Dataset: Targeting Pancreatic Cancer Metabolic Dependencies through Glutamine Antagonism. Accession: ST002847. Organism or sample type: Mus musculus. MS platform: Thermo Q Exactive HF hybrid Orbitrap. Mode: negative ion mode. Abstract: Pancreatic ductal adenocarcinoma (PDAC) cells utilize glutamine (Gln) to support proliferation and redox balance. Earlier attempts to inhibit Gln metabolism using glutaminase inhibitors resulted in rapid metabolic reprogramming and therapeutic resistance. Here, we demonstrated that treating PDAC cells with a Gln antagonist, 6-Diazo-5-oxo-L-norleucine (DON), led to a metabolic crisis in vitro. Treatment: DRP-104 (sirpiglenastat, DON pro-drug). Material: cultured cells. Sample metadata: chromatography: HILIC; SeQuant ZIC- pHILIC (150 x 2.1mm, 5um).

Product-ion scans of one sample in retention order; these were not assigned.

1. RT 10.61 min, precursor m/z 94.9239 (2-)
76.969,100% / 78.017,3% / 78.031,5% / 78.042,5% / 94.924,5%

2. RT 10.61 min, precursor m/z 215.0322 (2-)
78.008,26% / 78.020,90% / 78.031,70% / 78.040,66% / 78.045,26% / 78.054,35% / 109.847,26% / 109.855,28% / 121.903,75% / 121.925,100% / 121.942,80% / 121.968,33% / 128.126,29% / 128.136,37%

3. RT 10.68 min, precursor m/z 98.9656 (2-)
78.007,35% / 78.011,31% / 78.016,36% / 78.021,84% / 78.030,69% / 78.035,24% / 78.037,22% / 78.042,100% / 78.054,47% / 95.637,24% / 107.670,20% / 110.320,22% / 110.328,24% / 110.337,26%

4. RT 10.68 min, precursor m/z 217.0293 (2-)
78.022,64% / 78.033,60% / 78.047,61% / 78.054,28% / 110.037,28% / 121.885,18% / 121.906,63% / 121.928,100% / 121.936,22% / 121.944,24% / 121.954,43% / 121.969,22% / 181.898,21% / 213.903,38%

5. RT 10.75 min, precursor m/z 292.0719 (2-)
78.008,4% / 78.022,7% / 78.031,7% / 78.042,9% / 78.054,5% / 78.958,32% / 110.452,3% / 121.898,6% / 121.908,4% / 121.927,12% / 121.950,9% / 168.043,6% / 212.249,4% / 242.080,100%

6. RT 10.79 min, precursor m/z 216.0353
78.015,41% / 78.020,78% / 78.030,74% / 78.039,45% / 78.044,50% / 78.047,52% / 78.052,35% / 121.893,38% / 121.904,71% / 121.924,100% / 121.940,52% / 121.950,28% / 121.956,52% / 213.938,41%

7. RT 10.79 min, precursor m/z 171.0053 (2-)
78.007,6% / 78.012,6% / 78.020,11% / 78.037,9% / 78.044,6% / 78.048,5% / 78.958,100% / 96.959,8% / 96.968,5% / 121.902,11% / 121.917,11% / 121.937,8% / 121.949,7% / 171.006,17%

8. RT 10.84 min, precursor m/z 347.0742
78.009,35% / 78.018,55% / 78.023,29% / 78.037,38% / 78.045,31% / 78.050,38% / 113.023,67% / 121.902,73% / 121.919,55% / 121.943,64% / 121.953,32% / 121.965,42% / 161.045,36% / 347.076,100%

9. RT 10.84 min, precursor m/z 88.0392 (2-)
62.890,10% / 77.986,13% / 78.003,10% / 78.011,21% / 78.020,60% / 78.025,16% / 78.029,19% / 78.034,21% / 78.041,59% / 78.053,28% / 78.057,10% / 78.077,10% / 88.039,100% / 100.485,11%

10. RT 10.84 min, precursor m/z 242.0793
78.958,90% / 152.995,18% / 168.042,53% / 171.006,5% / 242.080,100%

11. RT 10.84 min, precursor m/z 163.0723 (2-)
78.022,12% / 78.032,13% / 78.040,6% / 78.045,14% / 100.056,40% / 118.079,8% / 121.898,7% / 121.909,7% / 121.928,18% / 121.942,6% / 121.953,7% / 145.049,31% / 145.061,6% / 163.073,100%

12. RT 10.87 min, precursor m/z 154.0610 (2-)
78.018,9% / 78.033,6% / 78.040,7% / 78.046,6% / 81.045,6% / 93.045,39% / 108.055,6% / 110.071,12% / 121.896,8% / 121.926,14% / 121.951,8% / 136.051,7% / 137.035,31% / 154.061,100%

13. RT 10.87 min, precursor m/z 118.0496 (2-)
72.008,39% / 74.024,100% / 78.006,8% / 78.015,9% / 78.021,21% / 78.030,21% / 78.042,24% / 78.054,8% / 110.275,6% / 118.050,18% / 121.900,26% / 121.919,26% / 121.945,27% / 121.967,10%

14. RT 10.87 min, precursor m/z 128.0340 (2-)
78.010,33% / 78.019,30% / 78.024,48% / 78.033,78% / 78.045,83% / 78.052,32% / 109.866,32% / 109.874,32% / 121.906,72% / 121.924,100% / 121.939,48% / 121.949,82% / 121.971,32% / 128.034,81%

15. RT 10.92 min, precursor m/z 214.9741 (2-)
78.006,31% / 78.015,43% / 78.020,55% / 78.030,70% / 78.042,80% / 78.054,25% / 110.794,28% / 121.874,30% / 121.891,30% / 121.902,64% / 121.911,27% / 121.921,100% / 121.945,86% / 121.967,30%

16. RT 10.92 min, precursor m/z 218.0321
78.014,27% / 78.023,53% / 78.029,27% / 78.033,58% / 78.038,49% / 78.042,44% / 78.047,36% / 78.055,26% / 121.883,29% / 121.904,79% / 121.926,100% / 121.935,52% / 121.951,66% / 213.876,40%

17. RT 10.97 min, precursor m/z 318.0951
78.022,67% / 78.030,35% / 78.041,47% / 78.047,36% / 78.052,28% / 78.958,54% / 110.138,25% / 121.898,35% / 121.909,35% / 121.925,100% / 121.947,77% / 121.969,26% / 171.005,91% / 211.854,46%

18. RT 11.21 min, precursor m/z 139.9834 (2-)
78.016,13% / 78.021,14% / 78.024,12% / 78.029,14% / 78.040,21% / 78.052,8% / 95.933,100% / 121.891,11% / 121.902,19% / 121.918,14% / 121.929,13% / 121.940,13% / 121.950,13% / 139.984,59%

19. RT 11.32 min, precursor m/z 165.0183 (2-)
78.009,7% / 78.022,18% / 78.030,11% / 78.035,9% / 78.041,7% / 78.047,9% / 78.052,6% / 78.057,7% / 121.029,100% / 121.908,11% / 121.923,22% / 121.945,16% / 121.967,6% / 165.018,11%

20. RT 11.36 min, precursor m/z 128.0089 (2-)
78.015,31% / 78.018,51% / 78.024,46% / 78.030,65% / 78.036,48% / 78.045,80% / 78.054,44% / 110.488,26% / 121.905,83% / 121.917,35% / 121.928,100% / 121.946,75% / 121.973,24% / 128.009,50%

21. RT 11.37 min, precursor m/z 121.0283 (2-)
72.604,21% / 78.008,39% / 78.012,20% / 78.019,100% / 78.025,26% / 78.031,79% / 78.036,32% / 78.040,52% / 78.046,59% / 78.054,56% / 93.769,22% / 110.222,37% / 110.230,28% / 121.028,48%

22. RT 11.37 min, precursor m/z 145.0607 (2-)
78.009,45% / 78.021,88% / 78.029,31% / 78.034,59% / 78.044,81% / 109.039,31% / 109.897,36% / 121.878,31% / 121.903,100% / 121.928,99% / 121.948,88% / 127.050,99% / 128.034,37% / 145.061,68%

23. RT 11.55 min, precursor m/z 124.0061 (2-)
78.043,4% / 79.956,100% / 121.900,3% / 121.922,3% / 121.947,3% / 124.006,77%

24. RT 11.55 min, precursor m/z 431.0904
78.018,7% / 78.033,11% / 78.044,14% / 78.055,7% / 79.956,35% / 121.899,9% / 121.927,16% / 121.950,13% / 124.006,72% / 128.034,12% / 143.046,17% / 210.087,7% / 272.089,11% / 306.077,100%

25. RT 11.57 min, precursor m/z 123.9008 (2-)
79.956,100% / 123.901,6%

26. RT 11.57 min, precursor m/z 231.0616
71.013,21% / 73.040,27% / 78.019,23% / 78.031,26% / 78.040,27% / 88.039,33% / 115.003,26% / 115.050,100% / 116.034,45% / 121.905,35% / 121.929,27% / 121.947,40% / 132.029,23% / 231.062,44%

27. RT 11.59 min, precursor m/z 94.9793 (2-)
76.969,100% / 78.021,3% / 94.980,57%

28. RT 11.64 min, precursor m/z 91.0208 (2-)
59.966,15% / 74.990,81% / 75.961,8% / 78.007,3% / 78.011,4% / 78.023,11% / 78.034,7% / 78.043,15% / 78.048,5% / 78.056,6% / 91.021,10% / 93.000,100%

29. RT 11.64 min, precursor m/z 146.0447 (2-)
78.010,18% / 78.020,38% / 78.031,30% / 78.044,35% / 78.052,14% / 102.055,100% / 110.115,15% / 121.904,36% / 121.925,48% / 121.940,14% / 121.951,27% / 121.966,13% / 128.034,40% / 146.045,24%

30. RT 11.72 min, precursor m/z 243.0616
78.019,37% / 78.029,21% / 78.037,28% / 78.041,32% / 78.048,18% / 115.003,36% / 121.898,35% / 121.916,17% / 121.927,41% / 121.950,30% / 127.050,100% / 128.034,63% / 199.072,30% / 243.063,81%

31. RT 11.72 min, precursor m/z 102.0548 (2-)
52.087,13% / 78.007,28% / 78.016,30% / 78.021,65% / 78.031,46% / 78.038,65% / 78.042,37% / 78.049,45% / 78.054,22% / 102.055,100% / 110.336,17% / 110.371,35% / 110.380,20% / 110.464,15%

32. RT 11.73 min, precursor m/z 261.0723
78.020,52% / 78.030,45% / 78.043,56% / 88.039,35% / 115.002,41% / 115.050,76% / 121.902,63% / 121.921,60% / 121.946,59% / 145.062,43% / 146.045,45% / 187.072,49% / 212.840,38% / 261.073,100%

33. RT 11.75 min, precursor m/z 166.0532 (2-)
78.009,5% / 78.023,10% / 78.030,11% / 78.036,11% / 78.040,7% / 78.045,11% / 78.055,8% / 79.956,48% / 110.386,6% / 121.900,15% / 121.925,22% / 121.936,6% / 121.944,15% / 166.054,100%

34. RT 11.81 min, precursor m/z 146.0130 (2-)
102.055,100% / 121.922,4% / 121.943,3% / 128.034,47%

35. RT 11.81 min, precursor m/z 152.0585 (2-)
78.007,3% / 78.021,7% / 78.034,5% / 78.045,7% / 107.065,100% / 121.905,7% / 121.920,5% / 121.934,6% / 121.942,4% / 121.954,5% / 134.048,65% / 152.059,45%

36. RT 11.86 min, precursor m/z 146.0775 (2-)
78.021,6% / 78.032,5% / 78.037,5% / 78.045,4% / 78.051,4% / 102.055,100% / 121.906,5% / 121.926,7% / 121.936,5% / 121.953,4% / 128.034,46%

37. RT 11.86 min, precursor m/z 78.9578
62.963,1% / 78.958,100%

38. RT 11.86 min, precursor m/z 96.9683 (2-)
78.011,4% / 78.021,10% / 78.030,7% / 78.035,3% / 78.042,10% / 78.048,4% / 78.055,3% / 78.958,100% / 96.968,11%

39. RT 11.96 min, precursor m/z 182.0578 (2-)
78.021,4% / 78.029,3% / 78.958,100% / 96.969,4% / 121.898,4% / 121.922,6% / 121.945,5% / 182.059,6%

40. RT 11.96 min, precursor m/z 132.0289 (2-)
71.013,16% / 78.008,12% / 78.019,31% / 78.032,20% / 78.042,30% / 88.039,100% / 110.282,11% / 110.290,11% / 115.003,28% / 121.898,30% / 121.923,38% / 121.939,20% / 121.950,15% / 132.030,23%

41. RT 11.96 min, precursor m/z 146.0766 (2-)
78.018,3% / 78.032,5% / 78.042,5% / 102.055,100% / 121.902,6% / 121.928,7% / 121.947,6% / 128.034,45%

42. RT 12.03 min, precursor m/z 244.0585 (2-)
60.992,45% / 78.007,41% / 78.022,94% / 78.031,62% / 78.038,67% / 78.044,86% / 78.050,48% / 78.055,50% / 78.958,81% / 96.968,87% / 121.904,92% / 121.922,100% / 121.937,66% / 121.947,91%

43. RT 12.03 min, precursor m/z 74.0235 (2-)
58.222,2% / 58.479,2% / 61.421,2% / 70.378,1% / 74.024,100% / 78.010,5% / 78.018,6% / 78.024,4% / 78.032,7% / 78.039,2% / 78.043,11% / 78.050,2% / 78.055,5% / 94.421,2%

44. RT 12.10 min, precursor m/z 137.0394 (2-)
74.023,18% / 78.019,6% / 78.029,4% / 78.041,5% / 78.054,3% / 92.046,100% / 119.016,21% / 119.029,6% / 121.902,7% / 121.921,8% / 121.947,7% / 137.040,32%

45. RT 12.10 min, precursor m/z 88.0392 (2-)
73.748,6% / 73.994,5% / 78.006,7% / 78.010,7% / 78.016,10% / 78.021,16% / 78.032,16% / 78.035,6% / 78.040,13% / 78.045,7% / 78.048,15% / 78.053,9% / 88.039,100% / 94.292,4%

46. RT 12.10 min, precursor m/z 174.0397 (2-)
58.029,21% / 59.013,14% / 78.023,8% / 78.034,7% / 78.042,10% / 88.039,100% / 112.039,8% / 114.019,18% / 115.003,15% / 121.901,12% / 121.922,15% / 121.950,11% / 130.050,32% / 174.040,30%

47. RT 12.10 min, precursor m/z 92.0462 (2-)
75.989,18% / 78.009,20% / 78.020,66% / 78.031,56% / 78.045,61% / 78.052,29% / 78.057,15% / 92.047,100% / 94.000,22% / 95.134,14% / 95.140,14% / 109.750,22% / 109.787,12%

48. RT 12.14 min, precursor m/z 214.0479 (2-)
78.022,12% / 78.032,8% / 78.044,13% / 78.055,6% / 78.958,100% / 110.499,6% / 121.911,7% / 121.927,16% / 121.937,7% / 121.951,9% / 140.011,78% / 152.995,17% / 182.659,5% / 214.048,96%

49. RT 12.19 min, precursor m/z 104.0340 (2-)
72.008,50% / 74.024,100% / 78.009,21% / 78.023,38% / 78.032,49% / 78.037,20% / 78.043,47% / 78.048,20% / 78.054,20% / 104.034,39% / 121.909,37% / 121.926,72% / 121.949,47% / 121.958,20%

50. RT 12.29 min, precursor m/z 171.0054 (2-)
78.020,9% / 78.025,3% / 78.034,7% / 78.046,9% / 78.057,4% / 78.958,100% / 96.959,11% / 96.968,4% / 121.882,4% / 121.899,5% / 121.910,5% / 121.926,13% / 121.948,10% / 171.007,10%

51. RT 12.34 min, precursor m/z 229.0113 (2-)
78.022,5% / 78.032,5% / 78.037,4% / 78.958,100% / 96.969,19% / 121.904,5% / 121.925,9% / 121.935,5% / 121.950,4% / 138.979,11% / 211.001,29% / 213.588,3% / 229.012,10%

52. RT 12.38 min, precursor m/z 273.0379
78.023,6% / 78.034,4% / 78.043,7% / 78.057,3% / 78.958,50% / 110.984,17% / 121.897,3% / 121.908,6% / 121.919,5% / 121.930,7% / 121.948,9% / 121.974,3% / 241.011,12% / 273.038,100%

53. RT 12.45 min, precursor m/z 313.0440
78.045,3% / 78.958,69% / 96.969,100% / 101.034,4% / 121.927,4% / 138.979,22% / 211.001,3% / 313.045,40%

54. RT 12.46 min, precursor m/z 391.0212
78.020,13% / 78.031,12% / 78.041,11% / 78.958,100% / 121.919,9% / 121.948,11% / 156.935,23% / 174.946,18% / 257.024,10% / 318.979,14% / 336.990,10% / 355.001,31% / 373.011,33% / 391.023,32%

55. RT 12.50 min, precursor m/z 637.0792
78.024,5% / 78.035,5% / 78.043,6% / 78.958,77% / 96.969,59% / 121.901,5% / 121.922,7% / 121.939,6% / 121.948,7% / 138.979,9% / 313.045,100% / 323.029,38% / 487.705,5% / 637.077,8%

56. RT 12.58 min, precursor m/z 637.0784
78.018,16% / 78.032,15% / 78.042,20% / 78.958,78% / 96.969,65% / 121.899,18% / 121.925,24% / 121.934,8% / 121.945,19% / 138.979,10% / 210.251,26% / 313.044,100% / 323.029,40% / 487.715,10%

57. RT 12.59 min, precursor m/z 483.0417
78.009,7% / 78.021,18% / 78.033,15% / 78.043,19% / 78.048,8% / 78.958,52% / 96.969,52% / 110.093,9% / 121.905,18% / 121.929,20% / 121.948,20% / 138.979,9% / 181.980,7% / 313.045,100%

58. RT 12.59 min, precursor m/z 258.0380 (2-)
78.018,9% / 78.032,10% / 78.043,13% / 78.053,4% / 78.958,59% / 96.968,4% / 109.852,5% / 121.898,8% / 121.924,18% / 121.944,12% / 121.965,5% / 171.006,100% / 212.920,6% / 258.039,12%

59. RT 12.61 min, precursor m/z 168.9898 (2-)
78.019,10% / 78.030,5% / 78.035,8% / 78.040,8% / 78.041,9% / 78.047,5% / 78.054,5% / 78.958,75% / 96.969,100% / 110.026,5% / 121.908,9% / 121.926,17% / 121.936,6% / 121.951,9%

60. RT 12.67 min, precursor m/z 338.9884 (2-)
78.021,11% / 78.030,5% / 78.035,5% / 78.041,10% / 78.050,4% / 78.958,53% / 96.969,100% / 121.903,13% / 121.918,7% / 121.929,11% / 121.939,7% / 121.951,5% / 168.990,46% / 211.585,10%

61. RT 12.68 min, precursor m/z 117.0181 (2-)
73.028,100% / 78.009,15% / 78.017,14% / 78.022,25% / 78.029,29% / 78.035,23% / 78.045,44% / 110.184,19% / 117.018,16% / 121.878,18% / 121.901,47% / 121.926,60% / 121.945,46% / 121.956,16%

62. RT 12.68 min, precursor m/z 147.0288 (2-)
57.033,21% / 78.020,64% / 78.028,23% / 78.033,70% / 78.043,71% / 78.053,29% / 85.028,37% / 103.039,28% / 110.087,29% / 121.900,61% / 121.916,23% / 121.926,100% / 121.947,63% / 129.018,97%

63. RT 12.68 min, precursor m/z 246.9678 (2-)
78.022,18% / 78.035,11% / 78.042,8% / 78.047,11% / 78.958,100% / 96.968,13% / 109.853,7% / 121.909,12% / 121.925,22% / 121.948,17% / 156.935,6% / 174.946,90% / 213.151,10% / 228.957,11%

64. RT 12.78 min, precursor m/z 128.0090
78.008,48% / 78.017,71% / 78.022,36% / 78.032,84% / 78.044,91% / 78.051,23% / 78.055,29% / 121.882,23% / 121.900,100% / 121.919,94% / 121.930,39% / 121.942,100% / 121.966,35% / 128.010,56%

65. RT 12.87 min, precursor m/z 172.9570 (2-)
76.969,4% / 78.010,3% / 78.021,7% / 78.032,7% / 78.038,4% / 78.046,6% / 121.909,6% / 121.921,4% / 121.931,8% / 121.948,8% / 128.298,3% / 154.947,100% / 172.957,16%

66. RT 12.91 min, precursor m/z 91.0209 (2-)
59.966,20% / 74.990,94% / 75.961,7% / 77.998,5% / 78.009,4% / 78.014,3% / 78.023,12% / 78.033,14% / 78.038,7% / 78.045,12% / 78.051,4% / 78.057,4% / 91.021,10% / 93.000,100%

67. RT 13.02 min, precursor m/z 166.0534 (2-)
78.020,14% / 78.031,12% / 78.037,13% / 78.045,13% / 78.050,7% / 79.956,61% / 110.044,5% / 121.881,7% / 121.903,17% / 121.925,23% / 121.936,15% / 121.952,9% / 121.969,6% / 166.054,100%

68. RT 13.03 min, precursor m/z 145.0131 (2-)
78.000,28% / 78.019,29% / 78.025,53% / 78.034,98% / 78.039,26% / 78.046,98% / 78.057,30% / 95.188,26% / 109.810,24% / 121.906,74% / 121.925,100% / 121.935,34% / 121.948,78% / 128.090,34%

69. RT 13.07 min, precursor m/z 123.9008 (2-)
78.012,11% / 78.017,10% / 78.023,32% / 78.028,10% / 78.034,35% / 78.042,23% / 78.055,13% / 110.302,13% / 121.881,11% / 121.901,38% / 121.922,43% / 121.940,22% / 121.948,38% / 123.901,100%

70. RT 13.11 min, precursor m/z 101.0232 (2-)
53.656,19% / 78.010,29% / 78.019,100% / 78.024,33% / 78.034,62% / 78.038,24% / 78.041,33% / 78.046,53% / 78.053,25% / 78.057,22% / 79.802,19% / 95.227,21% / 98.855,22% / 109.860,39%

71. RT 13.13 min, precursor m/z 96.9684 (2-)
74.322,4% / 78.006,7% / 78.013,4% / 78.018,14% / 78.023,6% / 78.030,16% / 78.036,8% / 78.045,13% / 78.054,11% / 78.065,4% / 78.958,100% / 78.966,18% / 96.968,11% / 110.352,4%

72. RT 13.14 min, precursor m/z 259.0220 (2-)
78.019,16% / 78.030,13% / 78.039,9% / 78.048,7% / 78.958,100% / 96.969,45% / 121.897,17% / 121.919,18% / 121.936,9% / 121.947,14% / 171.006,36% / 212.894,11% / 241.011,8% / 259.022,28%

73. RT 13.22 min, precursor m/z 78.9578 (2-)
78.958,100% / 95.621,1%

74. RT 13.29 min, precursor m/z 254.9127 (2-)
78.008,6% / 78.019,15% / 78.030,13% / 78.038,7% / 78.958,33% / 110.609,6% / 121.902,14% / 121.922,18% / 121.940,9% / 156.935,39% / 213.400,7% / 218.892,7% / 236.903,100% / 254.914,19%

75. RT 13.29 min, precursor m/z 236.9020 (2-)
78.014,6% / 78.019,4% / 78.027,5% / 78.036,7% / 78.045,5% / 78.958,51% / 110.343,4% / 121.900,7% / 121.913,5% / 121.931,9% / 121.943,7% / 156.935,8% / 218.892,10% / 236.903,100%

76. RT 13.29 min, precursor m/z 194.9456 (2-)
78.020,4% / 78.034,4% / 78.044,3% / 78.958,63% / 96.969,100% / 121.920,4% / 121.933,3% / 158.925,5% / 176.935,12%

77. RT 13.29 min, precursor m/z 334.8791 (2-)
78.017,11% / 78.027,7% / 78.041,13% / 78.958,51% / 121.897,12% / 121.917,12% / 121.944,13% / 211.645,8% / 218.893,11% / 236.903,100% / 254.913,31% / 298.858,12% / 316.870,13% / 334.880,16%

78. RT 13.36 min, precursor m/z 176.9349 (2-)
78.958,100% / 158.925,25% / 176.935,26%

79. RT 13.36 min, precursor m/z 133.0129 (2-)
71.013,60% / 72.992,15% / 78.007,10% / 78.017,10% / 78.023,18% / 78.033,20% / 78.040,13% / 78.046,12% / 78.053,10% / 115.003,100% / 121.901,24% / 121.924,30% / 121.948,24% / 133.013,27%

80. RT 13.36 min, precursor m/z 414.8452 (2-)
78.019,9% / 78.033,7% / 78.043,7% / 78.958,24% / 121.900,9% / 121.928,8% / 121.948,8% / 210.759,8% / 218.892,22% / 236.902,13% / 280.848,47% / 298.859,100% / 316.869,76% / 414.847,24%

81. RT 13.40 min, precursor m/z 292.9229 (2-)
78.021,55% / 78.027,34% / 78.033,49% / 78.042,82% / 78.958,62% / 96.968,100% / 121.893,34% / 121.903,34% / 121.916,53% / 121.928,57% / 121.945,85% / 176.936,50% / 194.946,63% / 212.248,47%

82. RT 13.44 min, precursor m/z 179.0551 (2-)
71.013,16% / 78.018,29% / 78.036,16% / 78.042,22% / 87.008,66% / 99.007,19% / 117.018,16% / 121.899,29% / 121.915,22% / 121.926,20% / 121.934,16% / 121.947,21% / 161.044,56% / 179.056,100%

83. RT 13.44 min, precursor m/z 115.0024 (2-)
71.013,94% / 78.003,41% / 78.016,100% / 78.029,53% / 78.033,61% / 78.039,84% / 78.044,42% / 78.049,54% / 121.873,48% / 121.898,86% / 121.912,65% / 121.931,90% / 121.944,58% / 121.953,42%

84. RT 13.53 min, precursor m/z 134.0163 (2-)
72.016,51% / 78.006,25% / 78.016,73% / 78.026,40% / 78.034,53% / 78.038,57% / 78.046,29% / 116.006,100% / 121.890,26% / 121.901,59% / 121.919,96% / 121.934,33% / 121.944,66% / 134.016,33%

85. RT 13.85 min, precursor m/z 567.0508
78.019,21% / 78.035,13% / 78.042,17% / 78.958,100% / 80.962,16% / 96.968,23% / 121.897,23% / 121.923,18% / 121.942,22% / 209.791,35% / 323.030,26% / 325.034,42% / 487.663,13% / 567.053,54%

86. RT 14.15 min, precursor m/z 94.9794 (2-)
76.969,100% / 78.022,3% / 78.032,4% / 78.044,4% / 94.980,57%

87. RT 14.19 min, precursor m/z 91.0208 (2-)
59.966,15% / 74.990,66% / 75.961,5% / 78.006,3% / 78.020,13% / 78.028,5% / 78.034,5% / 78.040,6% / 78.045,6% / 78.051,4% / 78.056,3% / 91.021,10% / 93.000,100%

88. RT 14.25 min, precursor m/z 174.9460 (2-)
78.018,8% / 78.025,5% / 78.031,13% / 78.037,7% / 78.041,9% / 78.047,7% / 78.958,100% / 121.879,6% / 121.905,9% / 121.920,13% / 121.932,11% / 121.940,5% / 121.953,7% / 174.946,7%

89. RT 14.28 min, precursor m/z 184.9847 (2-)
78.006,3% / 78.010,3% / 78.018,9% / 78.032,9% / 78.042,11% / 78.053,4% / 78.958,100% / 96.969,35% / 121.901,11% / 121.915,4% / 121.926,13% / 121.947,9% / 121.967,5% / 184.985,12%

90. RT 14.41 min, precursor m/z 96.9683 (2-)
78.958,100% / 96.969,10%

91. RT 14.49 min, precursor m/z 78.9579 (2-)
62.963,1% / 78.958,100%
